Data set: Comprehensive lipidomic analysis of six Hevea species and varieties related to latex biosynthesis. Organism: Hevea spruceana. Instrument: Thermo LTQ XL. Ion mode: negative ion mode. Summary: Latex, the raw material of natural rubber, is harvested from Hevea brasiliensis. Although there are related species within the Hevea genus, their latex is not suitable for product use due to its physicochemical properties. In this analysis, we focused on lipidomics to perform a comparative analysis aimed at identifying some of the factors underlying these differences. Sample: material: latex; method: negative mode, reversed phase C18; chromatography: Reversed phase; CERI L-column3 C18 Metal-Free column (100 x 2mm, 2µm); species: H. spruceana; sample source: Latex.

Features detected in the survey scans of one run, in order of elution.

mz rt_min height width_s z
731.6 22.19 1.2e4 14 1
638.2 22.19 2.4e3 38 -
743.6 22.26 2.6e4 16 1
680.6 22.26 2.5e4 16 1
726.6 22.26 2.5e4 16 1
716.6 22.26 2.4e4 16 1
916.7 22.26 2.0e4 18 1
906.7 22.26 1.2e4 16 1
933.7 22.26 8.9e3 16 -
870.7 22.26 7.1e3 16 -
924.7 22.39 1.7e4 16 1
941.7 22.39 7.8e3 15 -
915.7 22.46 2.5e3 25 -
881.2 22.53 7.9e3 127 -
765.6 22.53 6.0e3 13 -
425.1 22.53 4.5e3 172 -
295.0 22.53 2.3e3 29 -
212.9 22.53 1.4e3 42 -
898.7 22.61 4.9e3 21 -
1146.0 22.61 2.9e3 550 -
881.6 22.68 8.6e3 14 1
728.6 22.75 7.2e4 16 1
682.6 22.75 6.7e4 16 1
718.6 22.75 6.6e4 16 1
745.6 22.75 6.1e4 16 1
796.6 22.75 7.4e3 16 -
740.7 22.75 5.9e3 25 -
694.7 22.75 4.8e3 21 -
250.2 22.75 3.0e3 54 -
1002.8 22.82 7.7e3 16 -
642.1 22.82 2.5e3 60 -
1122.3 22.88 3.4e3 207 -
883.7 22.95 8.8e4 21 1
873.6 22.95 3.1e4 16 1
517.1 22.95 2.4e3 56 -
900.7 23.02 1.6e4 16 1
926.7 23.16 1.9e4 25 1
1053.8 23.16 1.7e4 16 1
943.7 23.16 9.1e3 24 -
916.7 23.16 5.0e3 21 -
